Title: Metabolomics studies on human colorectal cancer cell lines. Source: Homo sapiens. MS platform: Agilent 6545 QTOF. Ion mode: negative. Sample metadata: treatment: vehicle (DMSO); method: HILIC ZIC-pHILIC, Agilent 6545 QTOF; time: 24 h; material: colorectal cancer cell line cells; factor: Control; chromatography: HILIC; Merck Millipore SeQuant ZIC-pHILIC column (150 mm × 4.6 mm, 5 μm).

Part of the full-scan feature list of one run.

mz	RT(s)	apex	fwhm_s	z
339.221	734	1.9e3	33	-
79.958	735	2.1e3	24	-
147.030	736	4.2e3	27	-
169.098	736	2.7e3	113	-
154.053	738	1.9e3	11	-
239.157	739	3.4e3	119	-
603.987	739	2.4e3	7	-
138.019	740	1.8e3	6	-
344.978	741	7.6e3	575	-
187.090	741	7.5e3	20	-
170.081	741	2.8e3	30	-
188.093	741	2.1e3	27	-
144.045	741	4.3e3	36	-
189.036	741	2.7e3	11	-
87.009	742	2.3e3	27	-
304.052	743	3.2e3	31	-
331.001	743	2.8e3	30	-
380.998	743	1.9e3	4	-
144.030	743	6.4e3	20	-
293.196	743	1.8e3	16	-
189.032	744	2.8e3	5	-
644.959	744	2.6e3	113	-
126.034	744	2.1e3	26	-
112.029	744	2.1e3	66	-
178.072	744	2.0e3	21	-
116.071	745	3.7e3	23	-
231.041	747	1.9e3	14	-
154.037	747	4.0e3	87	-
283.163	747	2.4e3	25	-
245.917	748	2.0e3	47	-
60.993	749	4.7e3	26	-
168.028	749	2.8e3	16	-
61.003	749	2.6e3	25	-
380.999	749	1.9e3	8	-
188.956	749	1.8e3	48	-
84.057	750	6.8e3	22	-
72.056	750	3.5e3	23	-
168.045	750	1.9e3	14	-
126.020	751	3.9e3	25	-
81.046	751	3.0e3	47	-
250.977	751	2.0e3	28	-
104.048	752	4.6e3	19	-
192.034	752	2.7e3	26	-
84.009	752	2.2e3	19	-
104.035	753	8.1e3	19	-
560.900	753	5.9e3	6	-
127.026	753	2.0e3	64	-
321.012	753	2.4e3	26	-
320.031	754	5.9e3	28	-
117.039	754	2.4e3	18	-
544.992	755	2.0e3	5	-
72.046	756	7.3e3	20	-
189.037	756	2.7e3	9	-
231.021	757	4.0e3	23	-
173.098	758	2.5e3	24	-
173.082	758	4.4e3	27	-
397.987	759	2.5e3	30	-
418.098	760	2.9e3	6	-
120.053	760	5.0e3	24	-
217.108	761	2.0e3	24	-
164.035	762	1.9e3	68	-
560.899	762	6.0e3	7	-
154.053	762	1.9e3	24	-
125.005	763	6.9e3	24	-
187.061	764	3.4e3	19	-
281.002	765	3.5e3	52	-
189.041	766	4.6e3	30	-
231.005	766	3.7e3	28	-
189.076	766	2.6e3	13	-
313.953	766	2.0e3	11	-
311.188	766	2.0e3	10	-
322.029	766	3.5e3	13	-
544.991	768	2.1e3	9	-
188.093	769	2.3e3	12	-
245.004	769	2.2e3	57	-
60.019	769	1.8e3	141	-
116.928	770	1.9e3	28	-
188.052	770	3.3e3	61	-
319.097	770	2.3e3	20	-
122.982	770	2.0e3	69	-
357.929	770	2.0e3	5	-
150.054	770	1.9e3	14	-
233.039	771	2.6e3	36	-
330.999	771	2.4e3	5	-
149.061	771	2.1e3	30	-
435.105	772	4.3e3	16	-
188.035	772	6.7e3	56	-
233.020	772	4.8e3	79	-
158.053	772	2.9e3	32	-
322.009	773	8.1e3	22	-
494.993	774	2.4e3	8	-
319.076	774	4.4e3	15	-
444.995	774	3.0e3	11	-
293.114	774	2.9e3	26	-
313.952	774	2.3e3	11	-
189.082	775	3.2e3	6	-
436.089	776	2.1e3	5	-
258.940	776	2.3e3	16	-
374.114	776	2.2e3	17	-
560.900	778	6.5e3	5	-
188.956	778	1.8e3	20	-
471.967	779	2.0e3	16	-
247.452	779	2.5e3	9	-
139.999	779	1.9e3	50	-
394.997	780	3.7e3	7	-
225.064	781	4.7e3	20	-
418.098	781	3.3e3	25	-
225.082	781	2.2e3	14	-
155.045	781	1.9e3	21	-
235.972	781	2.7e3	61	-
377.046	781	2.4e3	26	-
113.074	782	4.0e3	28	-
138.018	782	1.9e3	14	-
120.053	783	4.7e3	22	-
189.085	783	2.5e3	7	-
295.002	783	1.8e3	14	-
322.029	783	3.3e3	9	-
113.060	784	7.6e3	33	-
311.188	784	2.3e3	11	-
389.077	784	1.9e3	181	-
544.992	785	2.0e3	3	-
231.107	786	2.0e3	11	-
187.114	787	4.2e3	25	-
560.898	787	6.3e3	7	-
96.990	787	2.2e3	3	-
219.098	789	2.4e3	30	-
113.036	790	7.8e3	21	-
416.111	790	3.0e3	37	-
326.031	791	3.2e3	322	-
784.147	791	2.4e3	22	-
471.966	791	1.8e3	13	-
152.030	791	1.8e3	19	-
231.087	792	3.9e3	24	-
158.028	792	2.4e3	23	-
231.105	792	2.2e3	16	-
372.097	793	1.9e3	57	-
252.014	793	5.0e3	72	-
544.990	794	2.1e3	9	-
151.041	795	7.6e3	26	-
181.006	795	2.1e3	152	-
132.923	797	5.0e3	223	-
132.938	797	2.9e3	145	-
198.971	798	2.9e3	102	-
295.002	798	2.1e3	21	-
252.034	799	2.7e3	70	-
114.019	799	2.3e3	28	-
122.982	799	2.1e3	13	-
170.997	799	6.6e3	83	-
560.898	799	6.5e3	3	-
171.012	800	3.0e3	128	-
96.990	800	2.2e3	5	-
562.899	801	3.1e3	4	-
297.152	802	2.5e3	93	-
194.906	803	1.8e3	82	-
325.203	804	2.4e3	10	-
594.961	805	2.9e3	259	-
436.086	805	2.6e3	59	-
353.101	805	2.4e3	62	-
344.040	806	2.3e3	81	-
154.053	806	2.1e3	14	-
201.076	806	2.1e3	27	-
215.055	806	2.0e3	30	-
188.093	807	1.9e3	19	-
329.115	807	1.9e3	15	-
394.997	808	4.0e3	36	-
143.035	808	3.8e3	37	-
179.035	809	8.4e3	25	-
380.998	809	1.8e3	30	-
188.939	810	4.1e3	94	-
180.036	810	2.7e3	27	-
293.196	810	1.8e3	15	-
115.921	811	5.6e3	212	-
179.051	811	4.7e3	24	-
342.027	811	1.8e3	4	-
115.934	812	3.0e3	147	-
435.106	812	3.9e3	9	-
204.087	812	1.8e3	11	-
100.934	813	3.2e3	39	-
143.049	813	2.1e3	28	-
280.902	813	1.8e3	57	-
135.045	814	3.3e3	24	-
320.894	814	2.1e3	93	-
560.899	815	7.1e3	26	-
120.053	815	4.1e3	7	-
325.204	815	2.2e3	24	-
257.935	815	2.0e3	14	-
99.045	816	3.0e3	38	-
189.035	816	2.4e3	46	-
418.098	817	2.7e3	4	-
416.111	817	2.6e3	19	-
112.028	817	1.8e3	16	-
435.106	818	3.6e3	14	1
235.953	822	5.9e3	179	-
138.001	822	3.1e3	116	-
235.972	822	3.0e3	83	-
311.188	823	2.5e3	55	-
310.876	823	1.9e3	14	-
122.968	824	4.9e3	204	-
173.082	824	4.5e3	17	-
174.956	824	4.2e3	65	-
